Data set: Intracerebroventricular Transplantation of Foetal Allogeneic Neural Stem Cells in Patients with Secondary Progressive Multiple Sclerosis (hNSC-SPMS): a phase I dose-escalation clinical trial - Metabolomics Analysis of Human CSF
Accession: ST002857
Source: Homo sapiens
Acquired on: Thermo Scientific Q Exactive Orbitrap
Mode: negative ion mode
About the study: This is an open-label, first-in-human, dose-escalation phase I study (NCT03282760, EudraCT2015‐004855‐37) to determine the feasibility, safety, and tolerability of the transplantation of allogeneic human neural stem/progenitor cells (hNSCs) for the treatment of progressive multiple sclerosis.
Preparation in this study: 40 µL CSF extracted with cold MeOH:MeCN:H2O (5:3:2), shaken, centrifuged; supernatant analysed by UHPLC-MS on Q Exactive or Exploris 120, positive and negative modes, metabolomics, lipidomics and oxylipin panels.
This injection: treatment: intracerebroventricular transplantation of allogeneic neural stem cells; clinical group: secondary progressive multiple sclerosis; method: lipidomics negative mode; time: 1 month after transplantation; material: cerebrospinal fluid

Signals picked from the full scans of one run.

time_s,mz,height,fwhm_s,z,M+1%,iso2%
230,214.1084,8.2e3,13,-,-,-
230,279.1638,7.9e3,3,-,-,-
230,197.1178,7.3e3,3,-,-,-
230,218.9989,6.6e3,11,-,-,-
230,257.1510,1.3e4,36,-,-,-
230,445.2403,8.2e3,5,-,-,-
230,188.0923,7.9e3,6,-,-,-
230,207.0876,7.1e3,4,-,-,-
230,849.6693,1.2e4,17,-,-,-
230,956.8628,1.0e4,4,-,-,-
230,195.0771,9.8e3,21,-,-,-
230,275.0454,9.2e3,28,-,-,-
230,237.1244,8.5e3,11,-,-,-
230,425.0542,6.9e3,4,-,-,-
231,231.1347,2.1e4,78,-,-,-
231,647.1299,1.0e4,15,-,-,-
231,173.0813,9.5e3,56,-,-,-
231,145.0860,9.1e3,42,-,-,-
231,554.3470,7.5e3,7,-,-,-
231,715.6110,1.1e5,18,1,56,-
231,788.6742,1.5e4,15,-,-,-
231,905.6592,1.3e4,18,-,-,-
231,691.5659,1.2e4,14,-,-,-
231,171.0656,1.0e4,14,-,-,-
231,155.0704,8.1e3,2,-,-,-
232,199.1085,1.2e4,31,-,-,-
232,215.0926,9.3e3,10,-,-,-
232,239.1588,7.7e3,5,-,-,-
233,906.6610,1.3e4,14,-,-,-
233,148.0507,7.8e3,5,-,-,-
233,171.0142,7.8e3,3,-,-,-
233,211.9290,7.2e3,2,-,-,-
233,773.6349,2.4e4,17,-,-,-
233,126.0549,1.2e4,62,-,-,-
233,160.0971,9.8e3,16,-,-,-
233,182.1180,7.0e3,4,-,-,-
233,179.9913,6.9e3,5,-,-,-
233,283.2285,6.4e3,3,-,-,-
233,821.6483,2.3e4,15,-,-,-
233,223.3760,1.3e4,4,-,-,-
233,823.6472,1.2e4,16,-,-,-
233,199.0973,7.7e3,3,-,-,-
233,257.1760,6.7e3,8,-,-,-
233,194.0819,6.7e3,2,-,-,-
234,848.6677,1.7e4,14,-,-,-
234,468.2895,1.1e4,10,-,-,-
234,524.1123,1.0e4,7,-,-,-
234,339.3272,9.2e3,21,-,-,-
234,222.6788,8.9e3,3,-,-,-
234,567.0067,8.5e3,4,-,-,-
234,243.0535,7.0e3,4,-,-,-
234,490.2540,6.3e3,4,-,-,-
234,860.7109,1.8e4,15,-,-,-
234,177.1026,1.0e4,19,-,-,-
234,503.2028,8.8e3,10,-,-,-
234,139.0502,7.9e3,4,-,-,-
235,292.0257,1.2e4,30,-,-,-
235,265.9474,8.3e3,8,-,-,-
235,201.1128,7.2e3,8,-,-,-
235,930.7705,7.0e3,6,-,-,-
235,147.0554,7.0e3,5,-,-,-
235,365.2190,7.0e3,4,-,-,-
236,300.0442,1.0e4,10,-,-,-
236,221.0489,9.1e3,9,-,-,-
236,861.7097,8.5e3,5,-,-,-
236,554.3468,8.2e3,3,-,-,-
236,673.0990,8.7e3,10,-,-,-
236,197.1179,6.7e3,3,-,-,-
237,167.8336,9.4e3,3,-,-,-
237,1098.9592,9.0e3,6,-,-,-
237,475.3836,8.0e3,3,-,-,-
237,135.0441,7.2e3,3,-,-,-
237,859.7083,2.3e4,21,-,-,-
237,774.6375,1.4e4,22,-,-,-
237,261.0296,8.1e3,5,-,-,-
237,199.0972,7.4e3,3,-,-,-
237,159.9045,7.3e3,8,-,-,-
237,164.9628,1.4e4,71,-,-,-
237,135.0553,7.7e3,3,-,-,-
238,478.2172,9.2e3,8,-,-,-
238,213.1242,8.4e3,19,-,-,-
238,245.8950,8.1e3,3,-,-,-
238,438.8224,6.5e3,7,-,-,-
238,161.0712,6.4e3,3,-,-,-
238,207.0106,2.1e4,65,-,-,-
238,250.1563,8.6e3,18,-,-,-
238,152.0820,7.9e3,4,-,-,-
239,267.1718,1.0e4,11,-,-,-
239,259.0676,7.6e3,5,-,-,-
240,278.1882,1.7e4,64,-,-,-
240,365.2188,1.1e4,11,-,-,-
240,195.0771,9.3e3,5,-,-,-
240,242.1398,9.1e3,3,-,-,-
240,286.0006,8.9e3,29,-,-,-
240,361.9900,8.0e3,12,-,-,-
240,272.1509,7.6e3,9,-,-,-
240,425.0539,7.3e3,2,-,-,-
240,245.1508,7.2e3,8,-,-,-
240,202.0982,7.1e3,4,-,-,-
240,680.5511,6.7e3,2,-,-,-
